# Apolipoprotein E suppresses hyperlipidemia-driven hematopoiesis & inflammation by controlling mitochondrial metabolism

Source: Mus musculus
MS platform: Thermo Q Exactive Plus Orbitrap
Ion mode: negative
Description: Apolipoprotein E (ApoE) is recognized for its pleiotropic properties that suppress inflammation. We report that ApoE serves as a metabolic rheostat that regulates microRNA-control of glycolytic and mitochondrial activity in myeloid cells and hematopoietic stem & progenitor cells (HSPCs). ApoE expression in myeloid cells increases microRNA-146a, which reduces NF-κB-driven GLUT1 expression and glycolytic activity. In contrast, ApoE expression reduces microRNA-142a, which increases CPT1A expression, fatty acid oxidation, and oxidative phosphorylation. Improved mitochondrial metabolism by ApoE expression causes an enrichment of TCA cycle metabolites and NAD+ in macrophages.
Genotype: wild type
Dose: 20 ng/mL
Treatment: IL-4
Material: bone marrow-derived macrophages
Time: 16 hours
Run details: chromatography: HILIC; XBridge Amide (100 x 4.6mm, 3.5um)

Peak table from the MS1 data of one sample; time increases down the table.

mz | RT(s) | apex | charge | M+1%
140.8444 | 812 | 1.0e5 | - | -
330.9565 | 812 | 9.9e4 | - | -
89.1122 | 812 | 5.9e4 | - | -
61.9883 | 814 | 1.4e6 | - | -
302.0650 | 814 | 6.9e5 | 1 | 12
288.9093 | 814 | 3.2e5 | - | -
210.9920 | 814 | 2.0e5 | - | -
364.8902 | 814 | 9.2e4 | - | -
231.0498 | 814 | 6.7e4 | - | -
213.0021 | 816 | 3.9e5 | - | -
274.1411 | 816 | 3.5e5 | 1 | 16
184.0019 | 816 | 3.0e5 | - | -
235.0461 | 816 | 2.2e5 | - | -
168.9996 | 816 | 1.6e5 | - | -
263.0410 | 816 | 1.3e5 | - | -
140.9536 | 816 | 1.3e5 | - | -
356.1044 | 816 | 1.2e5 | - | -
288.9882 | 816 | 8.7e4 | - | -
235.9738 | 816 | 6.6e4 | - | -
134.8949 | 817 | 1.0e6 | - | -
173.0093 | 817 | 5.7e5 | - | -
247.0574 | 817 | 5.2e5 | 1 | 12
78.9594 | 817 | 5.0e5 | - | -
191.0271 | 817 | 5.0e5 | 1 | 10
273.0105 | 817 | 5.0e5 | 1 | 17
85.0299 | 817 | 3.4e5 | - | -
190.7441 | 817 | 2.5e5 | - | -
191.2942 | 817 | 2.3e5 | - | -
273.0226 | 817 | 2.3e5 | - | -
191.0318 | 817 | 2.1e5 | 1 | 24
125.9004 | 817 | 1.6e5 | - | -
295.0050 | 817 | 1.2e5 | - | -
228.9758 | 817 | 7.4e4 | - | -
136.8919 | 819 | 3.1e5 | - | -
135.9712 | 819 | 1.9e5 | - | -
294.9931 | 819 | 1.6e5 | - | -
283.0290 | 819 | 1.1e5 | - | -
306.9610 | 819 | 1.0e5 | - | -
310.9789 | 819 | 9.7e4 | - | -
229.0471 | 819 | 9.1e4 | - | -
269.0395 | 819 | 7.2e4 | - | -
87.0091 | 821 | 7.7e5 | - | -
191.1185 | 821 | 2.3e5 | - | -
190.9197 | 821 | 2.0e5 | - | -
191.0343 | 821 | 1.4e5 | - | -
191.0368 | 821 | 9.3e4 | - | -
191.0108 | 822 | 5.0e5 | - | -
293.1358 | 822 | 2.0e5 | - | -
191.0924 | 822 | 1.8e5 | - | -
285.0498 | 822 | 1.5e5 | - | -
191.0493 | 822 | 1.4e5 | - | -
191.0060 | 822 | 1.3e5 | - | -
132.9005 | 822 | 6.0e4 | - | -
65.0145 | 824 | 1.2e6 | 1 | 5
85.0300 | 824 | 3.4e5 | - | -
135.8949 | 824 | 1.0e5 | - | -
217.0358 | 824 | 7.5e4 | - | -
191.0012 | 824 | 5.7e4 | - | -
218.0356 | 826 | 5.1e5 | 1 | 6
259.0227 | 826 | 4.0e5 | - | -
190.9226 | 826 | 2.0e5 | - | -
191.0894 | 826 | 1.7e5 | - | -
190.9467 | 826 | 1.5e5 | - | -
340.0579 | 826 | 1.3e5 | - | -
307.1516 | 826 | 1.1e5 | - | -
122.0249 | 826 | 1.0e5 | - | -
242.0930 | 826 | 9.2e4 | - | -
190.9921 | 826 | 9.1e4 | - | -
320.0580 | 826 | 7.7e4 | - | -
280.0360 | 826 | 7.3e4 | - | -
416.0462 | 826 | 5.8e4 | - | -
129.0196 | 827 | 5.9e5 | - | -
402.9960 | 827 | 5.5e5 | 1 | 12
324.0835 | 827 | 4.7e5 | 1 | 10
221.0305 | 827 | 3.1e5 | - | -
175.0251 | 827 | 2.6e5 | - | -
122.9855 | 827 | 1.7e5 | - | -
323.0785 | 827 | 1.7e5 | - | -
425.1469 | 827 | 1.6e5 | - | -
135.0302 | 827 | 1.1e5 | - | -
424.9778 | 827 | 6.3e4 | - | -
141.0114 | 829 | 2.7e5 | - | -
163.0251 | 829 | 2.2e5 | - | -
149.0093 | 829 | 1.2e5 | - | -
154.9955 | 829 | 9.3e4 | - | -
128.0103 | 829 | 8.3e4 | - | -
242.0699 | 829 | 7.9e4 | - | -
247.0463 | 829 | 7.4e4 | - | -
133.0091 | 829 | 7.0e4 | - | -
866.3618 | 829 | 6.9e4 | 2 | 62
133.0104 | 829 | 6.8e4 | - | -
406.0869 | 829 | 6.7e4 | - | -
577.2345 | 829 | 6.7e4 | - | -
228.0647 | 829 | 6.1e4 | - | -
304.5533 | 831 | 2.4e5 | 2 | 32
610.1178 | 831 | 9.4e4 | - | -
266.0098 | 831 | 6.8e4 | - | -
60.0198 | 832 | 5.9e4 | - | -
61.9883 | 836 | 1.4e6 | - | -
78.9594 | 836 | 3.2e5 | - | -
